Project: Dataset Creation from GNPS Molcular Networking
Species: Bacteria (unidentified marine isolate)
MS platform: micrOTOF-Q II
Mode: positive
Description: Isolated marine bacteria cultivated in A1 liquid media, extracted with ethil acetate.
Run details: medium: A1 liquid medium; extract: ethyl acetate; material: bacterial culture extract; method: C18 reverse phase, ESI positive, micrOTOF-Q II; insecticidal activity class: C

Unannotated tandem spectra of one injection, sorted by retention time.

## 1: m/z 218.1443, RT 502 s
103.0490/9, 105.0675/10, 106.0377/87, 108.0525/26, 123.0648/29, 133.0504/61, 134.0536/7, 150.0777/100, 151.0699/8, 162.0785/23

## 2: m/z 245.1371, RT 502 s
98.0534/17, 103.0507/46, 120.0782/100, 121.0807/11, 125.0679/7, 153.0651/6, 154.0731/19

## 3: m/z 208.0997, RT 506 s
91.0507/24, 103.0479/52, 104.0502/15, 106.0609/15, 110.0547/15, 114.0523/33, 117.0532/28, 126.0345/15, 130.0630/100, 148.0743/25

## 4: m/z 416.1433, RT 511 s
130.0571/9, 274.0911/7, 282.1110/11, 285.1265/15, 286.1228/7, 302.0967/27, 398.2128/11, 399.1627/11, 414.1746/17, 416.1478/100

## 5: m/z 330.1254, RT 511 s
130.0626/30, 284.1129/13, 287.1089/6, 294.1055/15, 301.1287/6, 312.1129/100, 313.1173/23, 314.2018/11, 328.1583/18, 330.1255/58

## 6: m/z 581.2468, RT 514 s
130.0619/5, 265.0981/30, 266.0967/9, 283.1181/6, 284.1203/11, 285.1238/5, 297.1191/8, 298.1328/100, 299.1350/17, 300.1220/10

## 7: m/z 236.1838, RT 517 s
94.0622/12, 96.0673/19, 107.0581/20, 108.0632/8, 121.0735/81, 122.0821/100, 123.0861/33, 133.0735/15, 135.0902/15, 177.1369/24

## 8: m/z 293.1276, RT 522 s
92.0439/5, 120.0413/49, 130.0632/100, 131.0642/12, 158.0579/15, 275.1143/11, 284.1172/6, 293.1257/39

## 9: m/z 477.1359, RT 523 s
312.0605/27, 327.0858/100, 328.0929/27, 353.0979/18, 357.0941/53, 381.0944/56, 411.1029/43, 423.1008/51, 441.1152/51, 459.1317/19

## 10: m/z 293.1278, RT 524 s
103.0519/5, 120.0418/43, 130.0632/100, 131.0675/10, 158.0586/16, 275.1162/5, 293.1261/23

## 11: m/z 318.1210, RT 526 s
130.0671/8, 144.0769/5, 271.1180/7, 271.9873/12, 299.1123/46, 299.9774/5, 300.1182/15, 301.1321/5, 316.1268/5, 318.1205/100

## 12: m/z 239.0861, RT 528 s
97.0719/52, 103.0565/47, 104.0477/76, 107.0675/62, 109.0557/48, 115.0632/64, 116.0535/99, 117.0559/100, 130.0598/75, 134.0621/47

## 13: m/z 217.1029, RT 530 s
91.0504/8, 100.0355/9, 103.0513/43, 104.0537/5, 117.0543/6, 118.0630/57, 119.0651/7, 130.0625/100, 131.0650/9, 157.0743/7

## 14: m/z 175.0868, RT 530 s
91.0474/6, 102.0413/16, 103.0504/62, 104.0518/9, 117.0516/6, 118.0618/46, 128.0486/5, 130.0632/100, 131.0686/9, 158.0560/5

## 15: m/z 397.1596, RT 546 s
108.0412/11, 120.0722/10, 130.0621/36, 136.0614/71, 155.0742/8, 262.1287/23, 268.1023/100, 269.1049/14, 379.1516/8, 395.1686/17

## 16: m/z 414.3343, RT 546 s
98.0926/11, 126.1245/2, 285.1370/4, 286.1266/2, 307.1179/1, 309.1049/2, 396.1588/2, 397.1602/2, 412.1967/2, 414.3342/100

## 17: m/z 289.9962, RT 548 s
103.0468/35, 118.0622/27, 120.0555/49, 130.0691/30, 271.9791/100, 272.9927/89, 273.9923/31, 274.0990/28, 288.1475/39, 289.9941/94

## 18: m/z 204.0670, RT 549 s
95.0096/100, 103.0478/12, 105.0609/5, 115.0513/24, 117.0518/8, 118.0611/11, 130.0647/17, 131.0547/6, 142.0765/6, 146.0501/6

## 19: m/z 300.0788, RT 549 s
104.0426/13, 130.0647/53, 132.0436/16, 256.1456/19, 264.0978/12, 272.1725/14, 274.1541/18, 282.1217/29, 283.1193/21, 284.1365/100

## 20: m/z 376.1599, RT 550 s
107.0464/7, 109.0742/7, 137.0680/14, 257.0989/14, 282.0865/10, 317.1097/7, 334.1327/7, 360.1176/98, 361.1240/13, 376.1612/100

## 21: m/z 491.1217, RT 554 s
282.0785/4, 283.0911/3, 299.0746/10, 301.0960/4, 311.0842/3, 315.1341/3, 327.0673/5, 423.0905/5, 489.2183/6, 491.1238/100

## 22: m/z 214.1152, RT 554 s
91.0408/47, 94.0433/75, 103.0552/78, 107.0542/63, 110.0822/50, 115.0541/100, 117.0586/79, 121.0737/53, 130.0636/79, 131.0569/48

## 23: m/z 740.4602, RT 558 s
284.1326/13, 441.2650/4, 456.2070/6, 457.0346/7, 457.1682/5, 458.1493/5, 723.4355/40, 724.4436/19, 738.4354/22, 740.4547/100

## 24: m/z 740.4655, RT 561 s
284.1388/13, 456.1636/11, 457.1620/6, 458.1725/9, 459.1736/10, 723.4296/44, 724.4312/14, 725.4623/7, 738.4413/21, 740.4572/100

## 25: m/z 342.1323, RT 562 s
115.0526/8, 122.0318/4, 130.0634/9, 282.1303/9, 283.1169/7, 297.1442/5, 323.1586/4, 327.1134/4, 340.2057/9, 342.1364/100

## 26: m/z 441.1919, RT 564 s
130.0634/74, 143.0738/15, 269.1045/38, 284.1357/72, 285.1342/14, 293.1369/8, 423.1746/100, 424.1765/37, 425.1755/11, 439.1756/14

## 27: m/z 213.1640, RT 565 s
100.0743/57, 109.0794/15, 112.0704/13, 113.0352/32, 114.0928/68, 115.0588/17, 118.0611/15, 128.0557/17, 140.1407/100, 168.1362/19

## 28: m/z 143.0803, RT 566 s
108.7753/5, 111.4276/7, 111.5130/9, 112.0228/64, 112.5064/10, 113.0252/100, 115.3987/5

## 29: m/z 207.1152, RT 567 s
103.0498/46, 105.0470/59, 106.0511/100, 119.0644/29, 121.0685/16, 123.0879/44, 130.0473/17, 136.0799/17, 161.0474/21, 189.0987/17

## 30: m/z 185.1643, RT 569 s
98.0883/51, 99.0515/38, 104.0484/48, 108.0795/43, 112.0716/59, 113.0902/38, 115.0536/100, 120.0443/37, 123.0754/53, 140.0757/36

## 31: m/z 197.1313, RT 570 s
99.0064/36, 102.0491/27, 108.0390/100, 109.0411/32, 115.0524/23, 118.0574/23, 123.0685/27, 128.0673/22, 134.0728/24, 135.0858/32

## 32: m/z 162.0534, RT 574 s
89.0311/49, 91.0464/97, 103.1152/9, 105.0804/12, 116.0438/100, 117.0567/33, 118.0684/73, 119.0614/20, 134.0526/16, 144.0515/9

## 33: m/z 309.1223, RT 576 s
91.0509/17, 97.0305/12, 103.0498/12, 107.0484/100, 108.0562/15, 130.0613/9, 143.0740/15, 279.1644/10, 281.1219/20, 307.1573/64

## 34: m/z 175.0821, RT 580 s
102.0437/66, 103.0500/41, 104.0460/100, 117.0499/37, 128.0752/37, 129.0477/39, 130.0649/73, 145.0696/44, 147.0622/38, 175.0804/64

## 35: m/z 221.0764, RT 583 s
105.0561/10, 114.0449/8, 115.0529/53, 116.0498/18, 129.0576/8, 135.0903/31, 139.0542/23, 140.0484/100, 141.0571/12, 167.0631/11

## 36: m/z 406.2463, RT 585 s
96.0415/34, 130.0604/73, 269.0924/42, 284.1277/36, 285.1166/100, 352.1476/68, 376.1315/67, 390.1606/70, 391.1031/30, 404.1605/62

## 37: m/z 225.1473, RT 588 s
115.0520/83, 128.0551/14, 129.0580/29, 130.0619/15, 140.0535/21, 141.0552/14, 154.0643/100, 155.0697/42, 181.0774/35, 182.0836/40

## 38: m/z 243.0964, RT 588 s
91.0492/7, 102.0421/6, 103.0509/100, 104.0497/26, 116.0470/30, 117.0525/8, 118.0619/26, 130.0631/17, 145.0733/9, 172.0850/6

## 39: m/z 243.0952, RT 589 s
91.0499/7, 102.0416/6, 103.0515/100, 104.0496/26, 116.0478/27, 117.0537/9, 118.0632/27, 129.0483/5, 130.0611/19, 145.0732/8

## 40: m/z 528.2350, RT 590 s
130.0633/100, 131.0654/8, 172.0881/15, 243.0862/11, 286.1530/74, 287.1576/12

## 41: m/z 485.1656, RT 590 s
103.0521/58, 118.0610/22, 130.0594/39, 145.0706/52, 170.0719/17, 172.0878/71, 198.0661/32, 243.0886/100, 244.0934/16, 483.1632/17

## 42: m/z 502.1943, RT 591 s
103.0498/17, 145.0698/17, 172.0876/46, 198.0631/16, 216.0809/22, 243.0884/100, 244.0866/15, 374.0529/30, 375.0645/14, 500.2302/28

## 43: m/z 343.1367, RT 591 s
131.0610/29, 257.0899/40, 281.0944/100, 282.0881/35, 286.0855/56, 309.1278/31, 314.0763/84, 326.1573/31, 327.1046/28, 341.1550/32

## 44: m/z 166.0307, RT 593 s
92.9753/55, 94.0299/52, 104.0503/46, 107.9950/52, 109.0268/100, 111.0335/64, 117.0497/57, 119.0535/52, 123.0493/66, 136.0368/54

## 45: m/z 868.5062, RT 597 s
277.1940/61, 307.1357/62, 314.0862/63, 362.0767/61, 482.2350/62, 527.1866/61, 576.3940/66, 835.2548/66, 852.5064/82, 855.5205/100

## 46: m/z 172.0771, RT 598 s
91.0458/100, 100.0196/37, 106.0553/21, 114.0305/27, 115.0507/42, 116.0431/31, 117.0706/28, 118.0602/45, 126.0404/38, 144.0787/14

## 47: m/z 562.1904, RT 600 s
282.1101/10, 291.1448/8, 297.1043/10, 331.1019/8, 406.1299/8, 544.1789/31, 559.3639/9, 560.2298/10, 560.3860/27, 562.1879/100

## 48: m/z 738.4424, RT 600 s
279.1019/4, 286.1422/3, 328.1333/3, 358.0940/3, 367.1052/3, 384.1168/3, 396.1892/3, 401.1473/6, 736.4487/10, 738.4333/100

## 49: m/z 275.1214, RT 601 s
103.0472/23, 107.0522/18, 115.0505/21, 130.0605/15, 143.0707/24, 255.0904/37, 256.0964/33, 257.1026/100, 259.1233/15, 275.1198/34

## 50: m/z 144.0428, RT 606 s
91.0197/6, 100.0411/21, 102.0852/8, 113.0252/100, 113.8443/10, 117.0579/24, 118.0679/18

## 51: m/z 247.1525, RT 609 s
91.0488/9, 100.0710/5, 103.0515/77, 104.0556/5, 105.0658/10, 113.0328/14, 120.0786/100, 121.0815/9

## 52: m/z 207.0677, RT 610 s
91.0487/5, 97.0654/4, 102.0466/4, 103.0496/9, 105.0653/12, 109.0278/100, 110.0275/9, 123.0804/4, 136.0747/4, 161.0574/11

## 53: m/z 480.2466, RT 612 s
119.0507/8, 130.0651/6, 316.2013/16, 323.1121/5, 326.1825/4, 334.2112/100, 335.2120/15, 462.2091/5, 464.1847/4, 478.2214/9

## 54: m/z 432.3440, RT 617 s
98.0938/11, 430.1688/2, 430.3306/46, 432.3441/100

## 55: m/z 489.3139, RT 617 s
256.1052/19, 265.1348/22, 273.1176/24, 309.1790/17, 313.1195/17, 317.0869/19, 344.1354/19, 359.1675/100, 471.2192/29, 487.2075/29

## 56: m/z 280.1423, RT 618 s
103.0426/5, 115.0521/10, 121.0593/6, 131.0615/5, 143.0706/6, 148.0768/4, 169.0753/7, 262.1606/5, 265.0911/6, 280.1421/100

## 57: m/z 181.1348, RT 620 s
95.0557/37, 97.0715/14, 105.0579/18, 109.0724/100, 111.0578/12, 120.0662/15, 121.0616/14, 136.0188/20, 138.0797/18, 139.0966/38

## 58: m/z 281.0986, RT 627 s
106.0395/7, 108.0523/6, 190.0708/4, 253.1062/4, 263.0804/100, 264.0810/27, 265.0968/4, 279.1255/4

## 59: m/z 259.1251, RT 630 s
91.0484/4, 115.0530/3, 128.0467/2, 130.0617/2, 146.0589/2, 154.0646/12, 155.0580/3, 256.0977/2, 257.1051/3, 259.1222/100

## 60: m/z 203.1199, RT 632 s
91.0496/18, 115.0524/97, 116.0567/24, 117.0607/69, 118.0628/9, 128.0503/8, 142.0631/6, 143.0711/38, 144.0797/100, 145.0815/13
